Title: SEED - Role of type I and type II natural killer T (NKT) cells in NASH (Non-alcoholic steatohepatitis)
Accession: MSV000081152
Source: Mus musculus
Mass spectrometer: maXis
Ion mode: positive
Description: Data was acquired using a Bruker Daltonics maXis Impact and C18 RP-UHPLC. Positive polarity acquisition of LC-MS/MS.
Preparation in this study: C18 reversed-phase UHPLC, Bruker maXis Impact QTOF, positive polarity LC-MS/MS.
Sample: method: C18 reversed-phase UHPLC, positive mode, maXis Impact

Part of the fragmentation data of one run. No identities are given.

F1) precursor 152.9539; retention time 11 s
134.943	100
152.953	73
116.933	37
142.986	5
106.964	5

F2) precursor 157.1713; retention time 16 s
133.981	100
142.986	78
124.974	48
134.942	32
115.970	27
106.966	20
116.932	18
152.955	17
103.998	14
134.980	11
140.145	11
97.961	10
125.973	10
78.987	8
140.959	7
125.004	6
138.965	6
94.995	6
143.989	6
106.993	5

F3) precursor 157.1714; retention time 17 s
133.982	100
142.986	91
124.976	33
134.944	28
115.970	26
152.955	17
106.965	12
97.960	11
104.000	11
125.972	11
84.961	10
96.997	10
134.980	9
116.974	9
138.953	8
135.942	7
140.144	7
78.985	7
116.932	7
143.985	6
106.993	6
150.972	6
136.936	6
90.949	6
72.990	6
100.946	6

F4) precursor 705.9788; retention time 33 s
644.011	100
705.980	43
602.023	23
645.014	17
685.979	10
622.027	5
643.942	4
703.991	4

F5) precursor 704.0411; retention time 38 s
644.011	100
602.024	15
645.017	15
685.977	3
622.027	3

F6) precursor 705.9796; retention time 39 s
644.011	100
705.983	33
645.014	12
602.030	10
622.028	3
685.973	3

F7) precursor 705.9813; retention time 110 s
644.011	100
705.982	27
602.021	20
645.013	11
603.025	5
685.978	4
643.918	2

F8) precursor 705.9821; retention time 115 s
644.010	100
705.982	38
602.021	21
645.016	13
622.040	7
646.023	4
582.013	4
603.024	4
84.913	3
685.963	2

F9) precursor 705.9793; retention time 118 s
644.010	100
705.981	37
645.014	16
602.023	15
685.973	4
622.029	4
582.012	3
643.921	2
643.856	2

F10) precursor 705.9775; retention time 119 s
644.011	100
705.982	43
602.021	21
645.015	15
685.984	6
622.029	5
582.012	4
657.982	3
84.961	3

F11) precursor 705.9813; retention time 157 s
644.010	100
705.979	37
602.021	17
645.014	16
582.007	4
685.974	3
622.026	3
646.021	3

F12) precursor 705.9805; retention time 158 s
644.009	100
705.981	27
602.021	15
645.012	11
646.008	3
603.030	3
685.979	3
582.017	3
622.018	2

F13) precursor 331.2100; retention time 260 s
331.210	100
329.196	16

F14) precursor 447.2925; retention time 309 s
447.293	100
445.278	60
428.844	4

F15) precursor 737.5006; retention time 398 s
737.504	100
679.743	5

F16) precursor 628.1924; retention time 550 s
355.071	100
223.065	54
299.062	46
285.009	40
356.073	28
371.103	26
359.027	26
225.045	21
357.069	20
281.052	18
300.063	14
224.064	12
297.082	11
73.049	10
286.011	10
429.094	10
301.059	9
372.103	9
267.000	9
360.033	8
167.056	8
149.047	8
373.094	7
287.010	6
226.043	6
341.020	6
445.118	5
207.035	5

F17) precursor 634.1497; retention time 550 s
634.150	100
357.070	28
356.069	19
225.060	17
631.445	13
358.073	13
287.006	13
223.062	12
374.093	11
224.069	11
302.061	11
359.067	10
285.011	8
355.069	8
301.062	8
73.050	7
286.012	7
373.100	7
362.031	6

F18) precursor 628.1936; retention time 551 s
355.071	100
223.065	69
299.062	51
356.070	45
285.010	36
225.045	32
359.029	28
371.102	26
357.069	23
300.062	19
281.052	15
266.998	15
73.048	15
429.087	13
224.064	12
297.084	12
286.009	11
149.047	11
301.060	10
360.033	9
341.014	8
207.031	8
91.059	8
372.102	7
373.096	6
167.058	6
268.002	6
361.031	6

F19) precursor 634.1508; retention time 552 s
634.148	100
357.066	27
87.047	14
356.068	14
358.075	13
224.065	11
225.060	11
226.953	11
631.406	11
301.057	10
281.054	9

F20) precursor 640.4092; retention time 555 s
640.409	100
87.047	8
617.417	8
283.260	4
284.819	4

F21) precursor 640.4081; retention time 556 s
640.411	100
87.047	11
322.883	6
617.900	6
475.288	5
460.828	5

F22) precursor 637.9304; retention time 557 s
87.047	100
617.405	74
635.162	71

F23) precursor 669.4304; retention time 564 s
669.432	100
87.046	6
646.925	4
646.429	3
591.378	2

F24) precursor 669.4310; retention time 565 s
669.431	100
87.045	11
646.932	8
203.131	3
667.112	3

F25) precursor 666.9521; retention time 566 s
87.046	100
646.442	30
184.891	26
646.941	25
341.195	23

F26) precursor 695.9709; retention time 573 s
87.045	100
203.128	53
693.467	38
675.450	33
417.252	32
675.950	32
533.328	31
284.807	30

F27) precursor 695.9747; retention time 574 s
87.046	100
203.130	31
117.092	29
675.442	26
359.196	23

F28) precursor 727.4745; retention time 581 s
727.474	100
87.046	13
725.485	9
724.821	7
725.845	5
725.140	5
704.976	5
704.462	4
203.130	3

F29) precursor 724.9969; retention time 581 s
87.045	100
203.128	35
704.471	35
200.123	25
145.089	22
204.135	21

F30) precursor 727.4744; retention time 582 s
727.473	100
87.045	16
725.154	11
725.488	8
724.821	6
145.089	3
704.457	3
203.127	3
417.243	3
675.948	3
725.832	2

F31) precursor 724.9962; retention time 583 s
87.046	100
203.129	33
704.966	19
200.124	18
704.473	17
145.087	16

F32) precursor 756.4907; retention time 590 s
756.493	100
87.046	17
733.990	6
203.131	4
200.125	4
417.251	4
733.487	3
734.492	3
117.092	3

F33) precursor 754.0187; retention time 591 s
87.046	100
203.130	49
733.483	41
200.126	33
261.171	33
751.476	30
229.147	22
734.484	21
475.294	19

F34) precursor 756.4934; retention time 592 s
756.495	100
87.046	10
733.491	7
200.121	4
203.130	3
707.463	3
733.977	3
117.092	2
533.327	2
734.486	2

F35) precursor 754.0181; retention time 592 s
87.046	100
203.129	31
733.495	20
733.991	18
117.093	17
229.142	14

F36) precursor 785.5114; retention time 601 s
785.516	100
87.046	16
203.128	6
763.012	4
319.211	3
475.303	3
783.036	3
533.324	2
200.121	2

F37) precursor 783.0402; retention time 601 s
87.046	100
203.125	29
261.172	29
200.121	27
175.132	22
117.096	20
145.087	19
763.013	16

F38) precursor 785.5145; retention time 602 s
785.516	100
87.046	12
203.126	6
200.121	3
783.196	3
261.177	3
417.247	2
762.512	2
783.516	2
117.090	2
782.864	2

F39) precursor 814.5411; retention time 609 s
814.536	100
87.046	12
203.131	6
145.088	3
287.176	3
417.243	3
791.532	3

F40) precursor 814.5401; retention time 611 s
814.537	100
87.045	13
203.129	9
812.110	2
200.125	2

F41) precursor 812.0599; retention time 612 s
87.047	100
203.132	26
145.085	21
200.125	19

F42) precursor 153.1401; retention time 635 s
153.140	100
125.111	10
96.082	9
98.086	7
111.090	5
137.105	4

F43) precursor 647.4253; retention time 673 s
647.425	100
226.952	8
158.966	7
443.269	5
216.927	5
87.047	4

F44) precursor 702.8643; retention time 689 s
226.953	100
158.965	29
362.928	15
699.458	10
430.913	9
699.965	9
90.978	8
163.000	7

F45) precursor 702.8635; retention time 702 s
226.951	100
158.966	31
362.925	20
90.978	13
294.936	11
699.446	9
430.915	7
162.999	5
230.982	5
298.977	4
699.964	4

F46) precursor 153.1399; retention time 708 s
153.140	100
96.082	11
111.092	9
98.086	3

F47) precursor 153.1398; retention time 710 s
153.140	100
96.082	12
125.109	10
111.090	3
135.094	3
98.082	3
